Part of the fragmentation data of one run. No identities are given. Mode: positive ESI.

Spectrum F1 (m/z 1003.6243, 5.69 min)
| m/z | rel. int. |
|---|---|
| 74.0971 | 67 |
| 147.1860 | 16 |
| 183.1624 | 100 |
| 185.1595 | 32 |
| 217.2544 | 35 |
| 292.2292 | 8 |
| 294.2254 | 4 |
| 303.3215 | 8 |
| 401.2941 | 29 |
| 403.2903 | 32 |
| 403.7084 | 4 |
| 405.2873 | 6 |
| 563.0377 | 4 |
| 827.4520 | 4 |

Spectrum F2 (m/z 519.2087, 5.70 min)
| m/z | rel. int. |
|---|---|
| 74.0971 | 100 |
| 183.1618 | 19 |
| 220.1222 | 7 |
| 220.1434 | 19 |
| 303.3240 | 9 |
| 326.1885 | 7 |

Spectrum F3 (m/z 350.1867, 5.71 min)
| m/z | rel. int. |
|---|---|
| 62.9323 | 2 |
| 74.0971 | 100 |
| 96.0789 | 16 |
| 132.0553 | 71 |
| 193.1724 | 2 |
| 220.2415 | 5 |
| 220.2648 | 2 |

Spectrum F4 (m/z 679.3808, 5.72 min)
| m/z | rel. int. |
|---|---|
| 57.0342 | 3 |
| 57.0706 | 2 |
| 59.0499 | 13 |
| 74.0971 | 64 |
| 96.0790 | 9 |
| 101.0601 | 3 |
| 115.0762 | 2 |
| 117.0909 | 1 |
| 132.0552 | 100 |
| 134.0523 | 21 |
| 147.1853 | 5 |
| 173.0821 | 2 |
| 183.1622 | 24 |
| 185.1585 | 6 |
| 205.1445 | 15 |
| 207.1407 | 3 |
| 241.1211 | 14 |
| 243.1188 | 7 |
| 243.1409 | 1 |
| 303.3430 | 2 |
| 350.1862 | 8 |
| 352.1836 | 9 |

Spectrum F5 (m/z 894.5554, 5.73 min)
| m/z | rel. int. |
|---|---|
| 74.0971 | 82 |
| 80.9761 | 2 |
| 122.0534 | 2 |
| 147.1861 | 14 |
| 183.1625 | 100 |
| 184.1656 | 3 |
| 185.1594 | 36 |
| 258.1552 | 2 |
| 292.2289 | 6 |
| 294.2257 | 6 |
| 303.3279 | 5 |
| 401.2933 | 18 |
| 403.2910 | 23 |
| 405.2870 | 4 |
| 519.2529 | 2 |
| 543.3645 | 2 |
| 826.7595 | 2 |
| 835.1642 | 2 |

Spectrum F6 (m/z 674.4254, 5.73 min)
| m/z | rel. int. |
|---|---|
| 51.9144 | 6 |
| 59.0497 | 7 |
| 74.0971 | 100 |
| 95.9510 | 5 |
| 147.1861 | 9 |
| 159.1282 | 6 |
| 183.1624 | 80 |
| 185.1588 | 11 |
| 303.3323 | 17 |
| 605.7715 | 6 |

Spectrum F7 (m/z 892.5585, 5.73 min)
| m/z | rel. int. |
|---|---|
| 74.0971 | 65 |
| 79.0662 | 2 |
| 147.1857 | 11 |
| 183.1625 | 100 |
| 185.1594 | 16 |
| 292.2290 | 9 |
| 294.2239 | 2 |
| 303.3109 | 2 |
| 303.3426 | 3 |
| 401.2941 | 21 |
| 403.2898 | 12 |
| 871.6216 | 2 |

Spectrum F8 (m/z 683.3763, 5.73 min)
| m/z | rel. int. |
|---|---|
| 59.0499 | 9 |
| 74.0971 | 100 |
| 96.0790 | 11 |
| 102.0533 | 6 |
| 128.0684 | 6 |
| 132.0553 | 98 |
| 134.0522 | 96 |
| 147.1855 | 9 |
| 183.1626 | 16 |
| 185.1597 | 16 |
| 205.1448 | 16 |
| 207.1413 | 13 |
| 243.1173 | 19 |
| 245.1139 | 10 |
| 278.9456 | 6 |
| 352.1835 | 13 |
| 354.1817 | 9 |
| 559.6834 | 6 |

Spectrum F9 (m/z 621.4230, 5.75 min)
| m/z | rel. int. |
|---|---|
| 57.0707 | 1 |
| 74.0971 | 100 |
| 147.1857 | 10 |
| 183.1624 | 54 |
| 185.1594 | 13 |

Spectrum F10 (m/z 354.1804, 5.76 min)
| m/z | rel. int. |
|---|---|
| 74.0971 | 100 |
| 96.0787 | 18 |
| 132.0550 | 20 |
| 134.0524 | 44 |
| 185.9800 | 7 |
| 303.3181 | 19 |
| 314.1167 | 5 |

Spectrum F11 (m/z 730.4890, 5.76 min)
| m/z | rel. int. |
|---|---|
| 57.0706 | 1 |
| 59.0499 | 1 |
| 74.0971 | 100 |
| 147.1857 | 12 |
| 183.1624 | 84 |
| 184.1663 | 1 |
| 185.1593 | 16 |
| 292.2281 | 4 |
| 294.2245 | 2 |
| 401.2934 | 2 |
| 403.2915 | 2 |

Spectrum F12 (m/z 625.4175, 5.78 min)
| m/z | rel. int. |
|---|---|
| 57.0707 | 2 |
| 74.0971 | 100 |
| 75.1003 | 3 |
| 147.1857 | 8 |
| 183.1624 | 21 |
| 185.1593 | 31 |
| 303.3147 | 2 |
| 303.3485 | 1 |

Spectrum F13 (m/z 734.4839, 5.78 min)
| m/z | rel. int. |
|---|---|
| 57.0705 | 2 |
| 74.0971 | 100 |
| 75.1003 | 3 |
| 147.1857 | 13 |
| 183.1624 | 53 |
| 184.1658 | 4 |
| 185.1594 | 51 |
| 186.1633 | 1 |
| 217.2534 | 5 |
| 292.2295 | 1 |
| 294.2251 | 4 |
| 303.3361 | 1 |
| 403.2922 | 2 |
| 405.2894 | 2 |

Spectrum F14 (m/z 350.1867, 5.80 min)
| m/z | rel. int. |
|---|---|
| 74.0971 | 100 |
| 96.0790 | 17 |
| 114.9288 | 2 |
| 132.0552 | 66 |
| 220.2333 | 4 |
| 220.2585 | 3 |
| 234.1465 | 2 |
| 291.3552 | 2 |

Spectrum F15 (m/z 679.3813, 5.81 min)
| m/z | rel. int. |
|---|---|
| 59.0499 | 8 |
| 70.9407 | 1 |
| 74.0970 | 64 |
| 96.0789 | 10 |
| 96.0849 | 1 |
| 101.0600 | 18 |
| 132.0552 | 100 |
| 134.0521 | 19 |
| 147.1861 | 4 |
| 183.1624 | 18 |
| 185.1589 | 4 |
| 205.1436 | 13 |
| 207.1413 | 4 |
| 241.1207 | 13 |
| 243.1176 | 7 |
| 303.3325 | 3 |
| 350.1861 | 5 |
| 352.1850 | 7 |
| 539.2379 | 1 |

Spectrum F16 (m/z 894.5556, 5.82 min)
| m/z | rel. int. |
|---|---|
| 74.0971 | 92 |
| 147.1859 | 21 |
| 183.1623 | 100 |
| 185.1591 | 34 |
| 190.8962 | 3 |
| 218.2380 | 11 |
| 218.2644 | 5 |
| 292.2264 | 4 |
| 303.3411 | 3 |
| 338.9514 | 2 |
| 391.6959 | 3 |
| 401.2951 | 15 |
| 403.2909 | 23 |
| 405.2879 | 5 |

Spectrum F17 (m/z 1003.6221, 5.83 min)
| m/z | rel. int. |
|---|---|
| 74.0971 | 55 |
| 147.1853 | 15 |
| 183.1624 | 100 |
| 184.1662 | 3 |
| 185.1593 | 25 |
| 292.2280 | 6 |
| 294.2250 | 4 |
| 303.3370 | 4 |
| 339.3214 | 2 |
| 401.2942 | 20 |
| 403.2904 | 24 |
| 405.2872 | 5 |
| 673.7309 | 2 |

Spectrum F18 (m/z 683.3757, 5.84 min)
| m/z | rel. int. |
|---|---|
| 57.0706 | 3 |
| 74.0971 | 90 |
| 75.1005 | 3 |
| 86.0969 | 4 |
| 96.0793 | 13 |
| 123.9054 | 3 |
| 125.9239 | 3 |
| 132.0552 | 100 |
| 133.0589 | 4 |
| 134.0523 | 93 |
| 147.1857 | 6 |
| 183.1628 | 17 |
| 185.1592 | 15 |
| 205.1446 | 14 |
| 207.1415 | 14 |
| 241.1197 | 7 |
| 243.1181 | 19 |
| 245.1137 | 6 |
| 283.8837 | 3 |
| 352.1836 | 11 |
| 354.1810 | 9 |
| 541.4440 | 3 |

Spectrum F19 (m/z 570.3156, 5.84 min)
| m/z | rel. int. |
|---|---|
| 57.0708 | 2 |
| 74.0971 | 74 |
| 89.0601 | 6 |
| 96.0788 | 14 |
| 132.0552 | 100 |
| 133.0861 | 2 |
| 134.0522 | 26 |
| 147.1854 | 3 |
| 173.0804 | 1 |
| 183.1623 | 11 |
| 185.1594 | 3 |
| 205.1442 | 9 |
| 207.1415 | 2 |
| 241.1208 | 6 |
| 243.1187 | 3 |
| 303.3424 | 2 |

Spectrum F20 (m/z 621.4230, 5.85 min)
| m/z | rel. int. |
|---|---|
| 57.0706 | 1 |
| 74.0970 | 100 |
| 147.1856 | 10 |
| 183.1623 | 53 |
| 185.1593 | 13 |

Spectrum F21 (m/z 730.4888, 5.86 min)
| m/z | rel. int. |
|---|---|
| 57.0706 | 1 |
| 59.0498 | 1 |
| 74.0971 | 100 |
| 147.1856 | 13 |
| 183.1624 | 80 |
| 184.1659 | 1 |
| 185.1593 | 15 |
| 292.2282 | 4 |
| 294.2246 | 2 |
| 401.2941 | 2 |
| 403.2921 | 2 |

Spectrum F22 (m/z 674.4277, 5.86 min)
| m/z | rel. int. |
|---|---|
| 74.0970 | 100 |
| 147.1858 | 14 |
| 183.1626 | 67 |
| 185.1591 | 17 |
| 273.0605 | 6 |
| 284.0717 | 5 |
| 288.6876 | 6 |
| 296.7797 | 6 |
| 479.6886 | 5 |

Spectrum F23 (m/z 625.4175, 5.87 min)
| m/z | rel. int. |
|---|---|
| 57.0708 | 2 |
| 59.0498 | 2 |
| 74.0971 | 100 |
| 75.1004 | 3 |
| 147.1857 | 8 |
| 183.1626 | 25 |
| 184.1651 | 1 |
| 185.1593 | 37 |
| 186.1607 | 1 |
| 303.3115 | 1 |
| 303.3474 | 2 |
| 496.2700 | 1 |

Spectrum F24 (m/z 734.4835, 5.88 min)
| m/z | rel. int. |
|---|---|
| 74.0971 | 100 |
| 75.1006 | 3 |
| 147.1857 | 15 |
| 183.1624 | 51 |
| 184.1657 | 3 |
| 185.1592 | 50 |
| 186.1625 | 2 |
| 292.2292 | 2 |
| 294.2241 | 4 |
| 296.2234 | 2 |
| 303.3326 | 2 |
| 403.2915 | 2 |
| 405.2899 | 2 |

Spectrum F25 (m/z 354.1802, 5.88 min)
| m/z | rel. int. |
|---|---|
| 74.0971 | 100 |
| 96.0789 | 26 |
| 132.0550 | 21 |
| 134.0522 | 48 |
| 183.0693 | 6 |
| 303.3419 | 10 |

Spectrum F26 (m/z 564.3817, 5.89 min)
| m/z | rel. int. |
|---|---|
| 57.0706 | 11 |
| 74.0971 | 100 |
| 217.7449 | 26 |
| 303.3180 | 5 |
| 529.9105 | 5 |

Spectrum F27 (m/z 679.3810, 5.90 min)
| m/z | rel. int. |
|---|---|
| 59.0499 | 2 |
| 74.0971 | 62 |
| 88.8898 | 2 |
| 96.0789 | 9 |
| 132.0552 | 100 |
| 134.0520 | 18 |
| 147.1855 | 6 |
| 183.1627 | 24 |
| 185.1587 | 5 |
| 205.1441 | 14 |
| 219.8891 | 7 |
| 241.1209 | 15 |
| 243.1179 | 6 |
| 267.8253 | 2 |
| 350.1843 | 6 |
| 352.1826 | 8 |
| 372.0764 | 2 |
| 488.0441 | 2 |

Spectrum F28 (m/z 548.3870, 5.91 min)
| m/z | rel. int. |
|---|---|
| 57.0706 | 11 |
| 74.0971 | 100 |
| 88.8983 | 4 |
| 210.0504 | 5 |
| 225.2733 | 4 |
| 303.3156 | 8 |
| 418.1052 | 6 |
| 436.1494 | 5 |

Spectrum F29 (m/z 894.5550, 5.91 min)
| m/z | rel. int. |
|---|---|
| 71.9704 | 3 |
| 74.0971 | 88 |
| 147.1852 | 17 |
| 183.1623 | 100 |
| 185.1592 | 35 |
| 292.2274 | 7 |
| 294.2265 | 5 |
| 303.3215 | 9 |
| 401.2937 | 15 |
| 403.2916 | 31 |
| 405.2870 | 4 |
| 677.5418 | 3 |
| 725.3348 | 3 |

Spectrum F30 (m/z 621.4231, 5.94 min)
| m/z | rel. int. |
|---|---|
| 57.0707 | 1 |
| 74.0971 | 100 |
| 147.1857 | 10 |
| 183.1624 | 49 |
| 185.1593 | 11 |

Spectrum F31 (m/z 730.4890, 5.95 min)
| m/z | rel. int. |
|---|---|
| 57.0708 | 1 |
| 74.0971 | 100 |
| 147.1857 | 14 |
| 183.1624 | 97 |
| 184.1653 | 1 |
| 185.1593 | 20 |
| 292.2280 | 6 |
| 294.2241 | 3 |
| 401.2933 | 3 |
| 403.2915 | 3 |

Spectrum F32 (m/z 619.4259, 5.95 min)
| m/z | rel. int. |
|---|---|
| 57.0707 | 1 |
| 74.0971 | 100 |
| 147.1857 | 10 |
| 183.1624 | 70 |
| 217.7862 | 3 |
| 292.2275 | 1 |

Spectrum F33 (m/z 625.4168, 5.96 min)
| m/z | rel. int. |
|---|---|
| 59.0499 | 7 |
| 74.0971 | 100 |
| 75.1006 | 3 |
| 147.1862 | 9 |
| 183.1622 | 28 |
| 184.1650 | 1 |
| 185.1593 | 35 |
| 303.3243 | 3 |
| 398.8672 | 1 |
| 570.2079 | 1 |

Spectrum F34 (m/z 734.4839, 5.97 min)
| m/z | rel. int. |
|---|---|
| 59.0499 | 2 |
| 74.0971 | 100 |
| 75.1004 | 3 |
| 147.1858 | 12 |
| 183.1623 | 46 |
| 184.1656 | 2 |
| 185.1592 | 45 |
| 219.2546 | 4 |
| 292.2304 | 1 |
| 294.2253 | 3 |
| 296.2224 | 1 |
| 329.0044 | 1 |
| 403.2904 | 2 |
| 405.2854 | 2 |

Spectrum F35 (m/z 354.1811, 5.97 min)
| m/z | rel. int. |
|---|---|
| 74.0971 | 100 |
| 81.0287 | 6 |
| 96.0782 | 17 |
| 132.0550 | 25 |
| 134.0523 | 47 |
| 303.3224 | 7 |

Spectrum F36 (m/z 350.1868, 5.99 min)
| m/z | rel. int. |
|---|---|
| 57.0704 | 2 |
| 74.0971 | 100 |
| 96.0788 | 16 |
| 132.0552 | 74 |
| 203.1369 | 2 |
| 220.2350 | 5 |
| 303.3268 | 2 |
| 326.6994 | 2 |

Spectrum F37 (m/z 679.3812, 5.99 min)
| m/z | rel. int. |
|---|---|
| 74.0971 | 67 |
| 96.0786 | 8 |
| 132.0552 | 100 |
| 134.0521 | 20 |
| 147.1853 | 5 |
| 169.0922 | 3 |
| 183.1619 | 19 |
| 183.9711 | 3 |
| 185.1597 | 3 |
| 201.0471 | 3 |
| 205.1441 | 18 |
| 241.1208 | 12 |
| 242.1151 | 2 |
| 243.1176 | 5 |
| 303.3151 | 4 |
| 303.3486 | 3 |
| 350.1848 | 9 |
| 352.1837 | 5 |
| 542.4920 | 3 |

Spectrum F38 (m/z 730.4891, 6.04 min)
| m/z | rel. int. |
|---|---|
| 57.0708 | 1 |
| 74.0971 | 100 |
| 147.1857 | 15 |
| 183.1623 | 90 |
| 184.1655 | 1 |
| 185.1593 | 18 |
| 217.2611 | 4 |
| 292.2281 | 4 |
| 294.2265 | 3 |
| 303.3217 | 2 |
| 401.2934 | 2 |
| 403.2903 | 2 |

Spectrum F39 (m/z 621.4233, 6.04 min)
| m/z | rel. int. |
|---|---|
| 57.0706 | 1 |
| 59.0498 | 1 |
| 74.0971 | 100 |
| 147.1857 | 10 |
| 183.1624 | 57 |
| 185.1594 | 14 |

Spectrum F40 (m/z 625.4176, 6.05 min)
| m/z | rel. int. |
|---|---|
| 74.0971 | 100 |
| 80.9485 | 5 |
| 129.9869 | 3 |
| 134.8409 | 2 |
| 147.1856 | 6 |
| 183.1620 | 27 |
| 184.1665 | 3 |
| 185.1593 | 38 |
| 303.3381 | 4 |

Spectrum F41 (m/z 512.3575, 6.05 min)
| m/z | rel. int. |
|---|---|
| 57.0706 | 4 |
| 74.0971 | 100 |
| 89.0604 | 20 |
| 122.0780 | 2 |
| 130.0807 | 2 |
| 133.0856 | 12 |
| 147.1855 | 6 |
| 151.9119 | 3 |
| 183.1622 | 24 |
| 185.1587 | 9 |
| 303.3393 | 7 |
| 388.9272 | 3 |
| 415.4107 | 3 |

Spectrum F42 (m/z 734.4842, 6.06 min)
| m/z | rel. int. |
|---|---|
| 74.0971 | 100 |
| 75.1003 | 3 |
| 101.0698 | 2 |
| 112.8749 | 2 |
| 147.1855 | 15 |
| 183.1623 | 46 |
| 184.1658 | 2 |
| 185.1593 | 45 |
| 188.9474 | 2 |
| 219.2547 | 9 |
| 238.9756 | 2 |
| 292.2296 | 2 |
| 294.2252 | 2 |
| 303.3283 | 2 |

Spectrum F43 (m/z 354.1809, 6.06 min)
| m/z | rel. int. |
|---|---|
| 56.0126 | 5 |
| 74.0971 | 100 |
| 80.9484 | 7 |
| 82.9455 | 12 |
| 90.0386 | 6 |
| 90.9768 | 12 |
| 96.0785 | 20 |
| 132.0553 | 23 |
| 134.0522 | 48 |
| 303.3174 | 11 |
| 303.3502 | 8 |

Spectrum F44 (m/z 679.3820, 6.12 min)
| m/z | rel. int. |
|---|---|
| 57.0342 | 7 |
| 59.0498 | 12 |
| 74.0971 | 64 |
| 96.0787 | 8 |
| 131.1029 | 5 |
| 132.0552 | 100 |
| 134.0518 | 12 |
| 183.1618 | 22 |
| 205.1444 | 9 |
| 236.2244 | 8 |
| 243.1186 | 9 |
| 332.8927 | 7 |
| 352.1852 | 16 |

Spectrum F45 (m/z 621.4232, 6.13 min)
| m/z | rel. int. |
|---|---|
| 74.0971 | 100 |
| 77.9552 | 1 |
| 147.1856 | 12 |
| 183.1624 | 57 |
| 185.1593 | 15 |
| 215.8727 | 2 |
| 220.7454 | 2 |
| 303.3367 | 3 |
| 621.4147 | 2 |

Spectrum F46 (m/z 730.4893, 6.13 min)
| m/z | rel. int. |
|---|---|
| 74.0971 | 100 |
| 80.9483 | 3 |
| 111.9738 | 2 |
| 129.9871 | 1 |
| 147.1861 | 11 |
| 183.1624 | 89 |
| 184.2174 | 1 |
| 185.1596 | 20 |
| 292.2285 | 5 |
| 294.2245 | 2 |
| 320.1798 | 2 |
| 401.2942 | 2 |
| 403.2880 | 3 |
| 614.2821 | 1 |

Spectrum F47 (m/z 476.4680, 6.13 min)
| m/z | rel. int. |
|---|---|
| 57.0704 | 10 |
| 74.0971 | 100 |
| 192.0232 | 5 |
| 222.9206 | 4 |
| 320.9604 | 5 |

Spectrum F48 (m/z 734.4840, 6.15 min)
| m/z | rel. int. |
|---|---|
| 74.0971 | 100 |
| 107.9399 | 4 |
| 147.1853 | 9 |
| 183.1624 | 46 |
| 185.1594 | 40 |
| 218.2780 | 16 |
| 303.3119 | 4 |
| 303.3445 | 5 |

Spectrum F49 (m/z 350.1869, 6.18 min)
| m/z | rel. int. |
|---|---|
| 74.0971 | 100 |
| 96.0791 | 14 |
| 132.0552 | 76 |
| 303.3123 | 6 |
| 303.3515 | 6 |

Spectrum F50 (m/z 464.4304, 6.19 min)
| m/z | rel. int. |
|---|---|
| 57.0706 | 8 |
| 63.0056 | 5 |
| 69.0159 | 6 |
| 74.0971 | 100 |
| 217.2294 | 46 |
| 303.3340 | 11 |
| 347.6640 | 5 |
| 351.0236 | 5 |

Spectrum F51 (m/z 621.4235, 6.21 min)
| m/z | rel. int. |
|---|---|
| 57.0708 | 3 |
| 59.0498 | 2 |
| 74.0971 | 100 |
| 84.8974 | 2 |
| 147.1855 | 10 |
| 183.1625 | 47 |
| 185.1595 | 10 |
| 186.2016 | 2 |
| 220.8021 | 4 |
| 235.1592 | 2 |
| 375.9427 | 2 |
| 621.4191 | 3 |

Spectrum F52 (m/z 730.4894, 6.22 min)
| m/z | rel. int. |
|---|---|
| 59.0498 | 5 |
| 70.0645 | 2 |
| 74.0971 | 100 |
| 80.9483 | 6 |
| 147.1860 | 13 |
| 180.1005 | 3 |
| 183.1622 | 88 |
| 184.8094 | 3 |
| 185.1596 | 14 |
| 216.9234 | 4 |
| 221.8303 | 5 |
| 614.6078 | 3 |

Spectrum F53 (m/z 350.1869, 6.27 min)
| m/z | rel. int. |
|---|---|
| 74.0971 | 100 |
| 96.0789 | 22 |
| 132.0551 | 79 |
| 190.9069 | 4 |

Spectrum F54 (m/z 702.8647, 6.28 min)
| m/z | rel. int. |
|---|---|
| 74.0971 | 12 |
| 80.9483 | 8 |
| 89.0600 | 10 |
| 90.9772 | 76 |
| 129.9879 | 19 |
| 150.9602 | 6 |
| 158.9642 | 65 |
| 166.1815 | 6 |
| 226.9517 | 100 |
| 259.0805 | 7 |

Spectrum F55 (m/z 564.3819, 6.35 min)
| m/z | rel. int. |
|---|---|
| 57.0706 | 10 |
| 74.0971 | 100 |
| 93.0932 | 5 |
| 111.0225 | 5 |
| 144.9987 | 5 |
| 303.3326 | 6 |
| 466.7188 | 6 |

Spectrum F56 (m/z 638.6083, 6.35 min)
| m/z | rel. int. |
|---|---|
| 53.0160 | 5 |
| 57.0432 | 5 |
| 57.0705 | 8 |
| 71.0861 | 8 |
| 74.0970 | 14 |
| 76.9025 | 7 |
| 217.2130 | 16 |
| 217.2385 | 39 |
| 282.2774 | 18 |
| 283.2628 | 100 |
| 303.3219 | 12 |
| 310.3090 | 19 |
| 311.2941 | 98 |
| 638.6035 | 18 |

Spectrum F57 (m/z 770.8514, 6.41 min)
| m/z | rel. int. |
|---|---|
| 80.9485 | 7 |
| 90.9772 | 55 |
| 118.0797 | 5 |
| 129.9876 | 8 |
| 158.9639 | 49 |
| 226.9516 | 100 |
| 362.9240 | 8 |
| 720.2888 | 6 |

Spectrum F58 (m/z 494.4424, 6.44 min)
| m/z | rel. int. |
|---|---|
| 57.0706 | 12 |
| 67.0312 | 4 |
| 74.0971 | 100 |
| 303.3299 | 15 |
| 308.3308 | 5 |

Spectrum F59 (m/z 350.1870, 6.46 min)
| m/z | rel. int. |
|---|---|
| 74.0971 | 100 |
| 96.0784 | 17 |
| 119.8476 | 6 |
| 132.0550 | 67 |
| 212.0319 | 5 |
| 237.1810 | 5 |
| 253.8929 | 5 |
| 303.3214 | 16 |

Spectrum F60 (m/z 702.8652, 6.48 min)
| m/z | rel. int. |
|---|---|
| 59.0498 | 6 |
| 80.9487 | 3 |
| 89.0600 | 3 |
| 90.9771 | 66 |
| 96.9442 | 3 |
| 121.9834 | 3 |
| 129.9877 | 9 |
| 133.0859 | 5 |
| 158.9643 | 53 |
| 226.9514 | 100 |
| 226.9768 | 4 |
| 411.7114 | 3 |
| 649.6719 | 3 |

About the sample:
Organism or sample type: Bacillus subtilis
Treatment: untreated control
Title: ChemProp2-Xenobiotic Metabolism
MassIVE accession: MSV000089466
